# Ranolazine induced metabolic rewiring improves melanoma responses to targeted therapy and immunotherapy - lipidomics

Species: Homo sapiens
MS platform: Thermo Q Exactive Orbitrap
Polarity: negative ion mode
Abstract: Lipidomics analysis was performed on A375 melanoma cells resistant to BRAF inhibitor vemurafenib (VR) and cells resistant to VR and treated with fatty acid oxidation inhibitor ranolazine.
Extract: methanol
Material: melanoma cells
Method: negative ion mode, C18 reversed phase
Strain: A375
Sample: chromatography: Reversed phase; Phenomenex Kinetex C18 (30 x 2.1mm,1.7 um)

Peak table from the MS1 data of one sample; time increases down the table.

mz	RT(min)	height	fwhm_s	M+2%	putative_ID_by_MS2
875.565	3.06	1.9e5	5	-
473.385	3.07	1.7e6	5	4
750.530	3.07	6.2e5	7	11
800.546	3.07	3.7e5	7	-
1082.685	3.07	3.6e5	3	23
325.311	3.07	3.6e5	8	-
1259.801	3.07	2.5e5	4	-
863.566	3.08	3.7e6	4	-
913.581	3.08	1.6e6	4	-	PI 40:4, C49H87O13P [M-H]-
788.545	3.09	1.7e7	4	-
325.079	3.09	6.1e5	10	-
838.561	3.09	4.7e6	5	-
223.028	3.09	1.0e6	10	-
239.059	3.09	5.2e5	10	-
439.379	3.09	2.1e5	11	-
814.561	3.10	3.6e6	5	-	PC 34:3, C42H78NO8P [M+CH3COO]-
775.551	3.10	2.1e6	3	-
776.549	3.10	2.1e6	8	-
889.578	3.10	5.1e5	9	-
850.557	3.10	3.0e5	11	-
761.582	3.12	1.1e7	4	13
920.632	3.12	8.7e5	4	20
687.543	3.12	5.8e5	4	-
860.610	3.12	5.8e5	4	-
812.971	3.12	3.8e5	4	-
1438.880	3.12	2.4e5	4	43
764.545	3.13	7.3e6	4	12	PC 30:0, C38H76NO8P [M+CH3COO]-
802.561	3.13	2.0e6	8	-	C42H80NO8P [M+HCOO]-
1464.896	3.13	6.0e5	4	-
1235.800	3.13	5.3e5	4	32
826.561	3.13	4.9e5	7	-
736.491	3.13	3.5e5	7	-
761.955	3.13	3.5e5	4	-
915.592	3.13	2.8e5	9	-
487.401	3.13	2.2e5	7	-
1261.816	3.14	1.0e6	5	-
787.597	3.14	8.1e5	4	-
852.576	3.14	7.2e5	7	-
790.561	3.16	1.9e7	5	-
864.574	3.16	3.6e6	9	-
828.576	3.16	1.0e6	8	-
339.327	3.16	7.0e5	6	-
793.570	3.16	5.2e5	4	-
365.343	3.16	3.3e5	4	-
255.197	3.16	2.4e5	134	-
872.566	3.16	2.4e5	5	-
890.592	3.17	1.3e6	6	-
134.893	3.17	7.1e5	5	-
793.535	3.17	5.3e5	5	-
775.598	3.17	4.3e5	7	-
579.536	3.17	4.2e5	5	-
712.493	3.17	2.6e5	8	-
136.890	3.17	2.6e5	5	-
381.374	3.17	2.5e5	18	-
453.395	3.17	2.2e5	9	-
339.291	3.17	2.2e5	48	-
816.577	3.19	1.9e7	5	-	PC 34:2, C42H80NO8P [M+CH3COO]-
866.592	3.19	9.6e6	6	-	PC 38:5, C46H82NO8P [M+CH3COO]-
840.577	3.19	6.1e6	5	-
762.506	3.19	3.0e6	7	-
778.562	3.19	2.2e6	6	12
688.493	3.19	1.4e6	5	-
501.417	3.19	1.4e6	4	-
758.580	3.19	9.6e5	4	-
549.526	3.19	7.6e5	8	-
399.097	3.19	4.6e5	11	-
819.551	3.19	4.5e5	4	-
313.079	3.19	3.0e5	5	-
916.607	3.19	2.9e5	6	-
750.505	3.19	2.8e5	4	-
698.558	3.19	2.7e5	4	-
813.977	3.19	2.5e5	7	-
898.582	3.19	2.4e5	5	-
869.566	3.19	2.4e5	4	-
726.509	3.19	1.9e5	4	-
842.592	3.21	9.3e6	6	-
804.577	3.21	6.2e6	7	-
714.509	3.21	3.8e6	6	-	PE 34:2, C39H74NO8P [M-H]-
738.509	3.21	3.2e6	5	-
788.523	3.21	2.9e6	7	-
892.608	3.21	2.0e6	9	-
720.498	3.21	1.2e6	5	-	C41H71NO7P-
1466.909	3.21	4.9e5	6	-
708.497	3.21	3.1e5	5	-
762.962	3.21	2.8e5	6	-
878.592	3.21	2.5e5	9	-
353.343	3.21	2.4e5	7	-
764.522	3.22	1.1e7	5	-	PE 38:5, C43H76NO8P [M-H]-
830.592	3.22	4.8e6	5	-	PC 35:2, C43H82NO8P [M+CH3COO]-
1263.830	3.22	1.0e6	6	31
854.591	3.22	6.9e5	7	-
948.664	3.22	4.0e5	3	-
848.583	3.22	3.7e5	9	-
774.567	3.22	3.6e5	4	-
594.511	3.22	2.4e5	4	-
1498.086	3.22	2.2e5	4	-
792.577	3.23	1.8e7	4	12
740.524	3.23	4.8e6	6	-	PE 36:3, C41H76NO8P [M-H]-
789.613	3.23	2.4e6	5	13
824.582	3.23	1.5e6	4	-	C44H80NO7P [M+CH3COO]-
702.509	3.23	6.9e5	8	-
776.521	3.23	5.6e5	4	-
880.607	3.23	4.7e5	10	-
734.512	3.23	4.5e5	4	-
795.550	3.23	4.3e5	5	-
409.405	3.23	2.6e5	10	-
800.582	3.23	2.2e5	5	-
818.592	3.25	5.0e7	8	-
746.514	3.25	1.0e7	4	-
728.524	3.25	2.0e6	4	-	PE 35:2, C40H76NO8P [M-H]-
752.524	3.25	1.8e6	4	19	PE 37:4, C42H76NO8P [M-H]-
850.597	3.25	1.0e6	5	-
826.597	3.25	7.4e5	7	-
856.607	3.25	6.1e5	8	-
672.498	3.25	5.2e5	4	-
1482.090	3.25	4.9e5	4	-
900.595	3.25	4.3e5	8	-
230.139	3.25	3.8e5	4	-
876.613	3.25	2.7e5	9	-
154.086	3.25	2.3e5	4	-
228.160	3.25	2.2e5	4	-
170.118	3.25	2.0e5	4	-
722.513	3.27	1.8e7	5	13
772.529	3.27	4.6e6	6	-	C45H76NO7P [M-H]-
698.514	3.27	9.1e5	7	-
821.567	3.27	7.3e5	9	-
690.508	3.27	5.8e5	6	-
367.358	3.27	5.6e5	10	-
778.536	3.27	5.3e5	4	-
423.421	3.27	2.5e5	12	-
918.622	3.27	2.0e5	10	-
844.607	3.29	2.1e7	7	-	PC 36:2, C44H84NO8P [M+CH3COO]-
748.529	3.29	1.9e7	6	-
716.524	3.29	1.0e7	5	-	PE 34:1, C39H76NO8P [M-H]-
790.536	3.29	6.7e6	6	-
868.607	3.29	5.4e6	8	-	PC 38:4, C46H84NO8P [M+CH3COO]-
806.592	3.29	2.3e6	7	15
894.623	3.29	2.3e6	6	-
760.530	3.29	1.5e6	6	-
251.060	3.29	3.9e5	7	-
847.582	3.29	3.6e5	9	-
686.513	3.29	2.8e5	5	-
1476.099	3.29	2.6e5	6	-
621.583	3.29	2.5e5	7	-
882.621	3.29	2.3e5	10	-
838.598	3.29	2.0e5	6	-
766.539	3.29	3.3e7	5	14
742.540	3.29	2.0e7	5	-
832.608	3.29	3.6e6	7	-
776.582	3.29	1.1e6	4	-
591.573	3.29	5.3e5	7	-
867.659	3.29	2.2e5	5	-
866.466	3.29	2.0e5	4	-
792.552	3.31	5.2e6	5	-
596.526	3.31	3.3e6	4	38
736.529	3.31	2.7e6	6	11
533.407	3.31	1.9e6	17	9
762.544	3.31	1.9e6	5	-
674.513	3.31	1.5e6	6	-
599.501	3.31	1.5e6	4	-
858.623	3.31	1.1e6	8	-
778.596	3.31	1.0e6	4	-
802.598	3.31	9.1e5	4	-
536.504	3.31	5.6e5	4	-
572.482	3.31	3.4e5	4	-
704.524	3.31	2.5e5	5	-
712.529	3.31	2.2e5	8	-
529.448	3.31	2.2e5	4	-
593.373	3.31	2.0e5	19	-
620.538	3.31	2.0e5	5	-
582.510	3.31	2.0e5	9	-
820.607	3.34	1.3e7	9	12
774.545	3.34	8.5e6	6	-
700.529	3.34	5.6e6	6	-
730.540	3.34	2.7e6	5	13	C40H78NO8P [M-H]-
804.613	3.34	1.8e6	7	-
756.555	3.34	1.0e6	8	-
852.613	3.34	9.7e5	11	-
896.637	3.34	8.9e5	10	-
780.556	3.34	6.1e5	5	-
817.643	3.34	3.7e5	5	-
878.629	3.34	3.5e5	9	-
823.580	3.34	2.7e5	11	-
968.705	3.34	2.1e5	7	-
828.613	3.34	2.0e5	8	-
750.544	3.35	1.5e7	8	12	C43H78NO7P [M-H]-
846.622	3.35	9.8e6	8	14
776.559	3.35	7.3e6	9	-	C45H80NO7P [M-H]-
595.542	3.35	5.9e6	4	7
869.676	3.35	1.6e6	5	-
726.545	3.35	1.6e6	8	-	C41H77NO7P-
718.536	3.35	1.3e6	12	13
843.660	3.35	8.0e5	6	-
922.654	3.35	4.6e5	9	-
571.497	3.35	2.4e5	4	-
610.542	3.35	2.2e5	6	-
535.520	3.35	2.2e5	5	-
744.555	3.38	1.5e7	7	12
872.638	3.38	1.4e6	7	-	C48H91NO10P-
1192.795	3.38	7.1e5	8	-
764.559	3.38	6.7e5	7	-
834.619	3.38	6.5e5	12	-
714.545	3.38	4.6e5	7	-
1166.779	3.38	3.3e5	7	-
701.559	3.38	2.8e5	6	-
688.529	3.38	2.6e5	7	-
451.452	3.38	2.5e5	8	-
782.570	3.38	2.4e5	8	-
1132.773	3.38	2.2e5	7	-
849.595	3.38	2.2e5	12	-
663.630	3.38	2.1e5	8	-
1004.726	3.40	1.3e6	8	22
770.571	3.40	1.2e6	8	-	PE 38:2, C43H82NO8P [M-H]-
624.557	3.40	9.6e5	4	-
944.704	3.40	7.8e5	7	-
857.678	3.40	7.0e5	9	-
866.673	3.40	3.9e5	7	-
633.620	3.40	3.6e5	7	27
860.639	3.40	3.4e5	7	-
898.651	3.40	2.6e5	10	-
1337.866	3.40	2.4e5	9	-
830.629	3.40	2.2e5	9	-
1030.742	3.42	1.9e6	7	-
702.543	3.42	1.4e6	7	-
970.720	3.42	1.2e6	7	-
796.586	3.42	4.8e5	8	-
806.628	3.42	4.0e5	4	-
625.505	3.42	3.5e5	4	-
924.670	3.42	3.1e5	7	-
465.468	3.42	2.5e5	8	-
871.693	3.44	6.0e6	5	-
778.574	3.44	3.0e6	8	15
845.677	3.44	2.4e6	5	-
728.560	3.44	1.6e6	6	-	C41H80NO7P [M-H]-
1194.809	3.44	1.0e6	5	30
874.660	3.44	6.5e5	4	-
651.521	3.44	6.0e5	5	-
849.642	3.44	4.5e5	6	-
623.574	3.44	3.6e6	3	-
842.673	3.44	2.0e6	4	-
772.587	3.44	7.8e5	5	-
808.668	3.44	5.7e5	3	-
1018.742	3.44	4.4e5	7	-
782.651	3.44	3.6e5	3	-
677.537	3.44	3.5e5	4	-
854.674	3.44	3.4e5	7	-
818.627	3.44	2.8e5	3	-
1134.788	3.44	2.5e5	9	-
958.721	3.44	2.5e5	4	-
705.676	3.44	2.3e5	4	-
754.575	3.44	2.1e5	4	-
900.670	3.44	2.0e5	5	-
868.689	3.46	3.0e6	5	-
798.603	3.46	7.0e5	4	-	C45H86NO8P [M-H]-
729.590	3.46	5.4e5	3	-
844.645	3.46	3.4e5	3	-
885.710	3.46	2.7e5	5	-
1032.757	3.47	2.6e6	4	21
627.521	3.47	2.3e6	4	9
972.736	3.47	1.4e6	4	21
859.694	3.47	6.8e5	7	14
1035.725	3.47	2.3e5	4	-
1008.710	3.47	2.0e5	6	45
653.537	3.48	1.4e6	4	-
856.689	3.48	6.7e5	5	-
1421.951	3.48	4.5e5	4	-
675.667	3.48	2.6e5	8	-
1396.939	3.48	2.1e5	4	-
832.645	3.48	2.0e5	6	-
493.499	3.48	2.0e5	11	-
703.552	3.49	2.1e6	4	11
679.553	3.49	9.4e5	3	-
730.575	3.49	5.3e5	5	-
707.595	3.49	5.0e5	3	-
678.605	3.49	4.6e5	5	-
1447.965	3.49	3.8e5	5	-
756.592	3.49	3.5e5	3	-
1371.933	3.49	2.4e5	4	-
681.582	3.49	2.1e5	3	-
882.705	3.49	2.0e5	3	-
873.710	3.50	2.7e6	5	16
1423.966	3.50	1.4e6	5	-
704.621	3.50	1.2e6	5	-
1397.950	3.50	6.9e5	5	-
876.679	3.50	2.6e5	5	-
870.705	3.52	3.7e6	4	-
810.683	3.52	6.5e5	3	-
507.515	3.52	1.9e5	9	-
1449.981	3.53	1.1e6	5	-
800.619	3.53	6.4e5	5	-
692.621	3.53	5.5e5	6	-
826.634	3.53	4.5e5	4	-	C47H90NO8P [M-H]-
1373.949	3.53	3.5e5	4	-
1437.982	3.53	3.2e5	5	-
651.606	3.53	3.2e5	4	-
1411.965	3.53	2.8e5	5	-
757.624	3.53	1.9e5	3	-
1473.980	3.53	1.9e5	5	-
655.553	3.54	9.2e6	4	10
1425.980	3.54	2.0e6	5	-
1399.964	3.54	8.3e5	5	-
641.537	3.54	3.2e5	5	-
731.581	3.54	2.2e5	7	-
1387.965	3.54	2.2e5	4	-
706.636	3.55	4.2e6	5	-
1451.996	3.55	2.4e6	4	68
680.621	3.55	1.4e6	4	11
709.611	3.55	1.0e6	3	-
681.568	3.55	6.6e5	4	-
1413.980	3.55	4.1e5	4	-
1349.950	3.55	3.7e5	4	38
682.592	3.55	3.1e5	3	-
631.508	3.55	2.9e5	4	-
1475.996	3.55	2.8e5	4	-
717.713	3.55	2.4e5	7	-
620.598	3.55	1.9e5	4	-
1401.981	3.56	2.3e6	4	-
1375.965	3.56	1.7e6	4	61
646.614	3.56	5.8e5	4	-
1439.996	3.56	4.8e5	4	-
1427.995	3.57	2.2e6	5	-
1389.981	3.57	8.8e5	4	-
690.641	3.57	4.4e5	4	-
664.626	3.57	2.3e5	4	-
1415.997	3.58	6.5e5	5	-
828.650	3.58	4.8e5	4	-
694.636	3.59	6.3e5	4	15
1442.011	3.59	3.4e5	5	-
720.652	3.59	2.6e5	4	-
1403.996	3.60	1.0e7	3	38
683.584	3.60	9.2e6	3	12
1430.013	3.60	7.8e6	3	-
1456.027	3.60	2.0e6	4	-
701.495	3.60	5.2e5	3	-
714.503	3.60	3.9e5	4	-
305.198	3.60	3.4e5	99	-
156.003	3.60	3.4e5	3	-
617.483	3.60	3.1e5	19	-
1391.991	3.60	3.1e5	5	-
156.115	3.60	2.8e5	3	-
158.894	3.60	2.5e5	3	-
549.562	3.60	2.4e5	6	-
535.546	3.60	2.3e5	8	-
1480.025	3.60	2.3e5	6	49
159.006	3.60	2.1e5	3	-
708.652	3.61	4.0e6	3	13
1418.012	3.61	1.1e6	4	34
711.625	3.61	6.2e5	6	12
648.630	3.61	5.1e5	3	-
1444.027	3.61	5.0e5	4	-
701.595	3.61	4.9e5	19	19
669.568	3.61	2.8e5	4	-
734.668	3.61	2.6e5	3	-
659.540	3.61	2.3e5	6	43
759.761	3.62	2.1e5	6	-
1432.024	3.63	4.2e6	5	30
1458.041	3.63	1.4e6	5	-
692.657	3.63	5.4e5	3	-
230.140	3.63	3.2e5	24	-
283.167	3.63	2.6e5	17	-
154.086	3.63	2.0e5	21	-
722.668	3.64	2.0e5	4	-
1446.040	3.65	2.6e5	5	26
1460.054	3.65	6.4e5	5	22
577.594	3.65	1.9e5	6	-
166.087	3.69	4.2e5	24	-
863.694	3.69	4.0e5	3	19
862.687	3.77	2.4e5	3	-
140.071	3.78	2.0e5	19	-
184.097	3.86	2.2e5	74	-
146.965	3.87	3.9e5	14	-
140.071	3.87	2.2e5	11	-
173.045	3.88	3.1e5	62	-
245.103	3.88	2.3e5	59	-
241.108	3.88	2.1e5	75	-
230.140	3.88	3.0e5	11	-
213.149	3.88	2.7e5	137	-
154.087	3.88	2.3e5	11	-
166.087	3.91	5.0e5	11	-
283.167	3.91	1.9e5	12	-
265.149	3.92	2.7e5	71	-
311.169	3.92	2.5e5	63	50
273.135	3.92	2.5e5	85	-
215.092	3.93	2.8e5	96	-
325.185	3.93	2.6e5	60	-
166.087	4.20	3.7e5	12	-
230.140	4.20	2.5e5	12	-
154.087	4.20	2.3e5	4	-
140.071	4.20	2.2e5	5	-
766.541	4.34	2.5e5	4	-
818.593	4.34	3.3e5	5	-
417.323	4.35	2.2e5	6	-
158.975	4.35	1.6e6	4	-
197.808	4.38	2.5e5	21	-
195.810	4.39	1.9e5	21	-
435.203	4.50	4.1e5	64	-
287.995	4.51	2.1e5	69	-
243.900	4.72	4.6e5	4	-
217.003	4.73	8.0e5	4	-
234.976	4.73	5.0e5	4	38
158.975	4.74	1.1e6	2	-
231.087	4.74	2.1e5	10	-
389.291	4.84	1.7e6	8	4
417.323	4.84	1.5e6	9	4
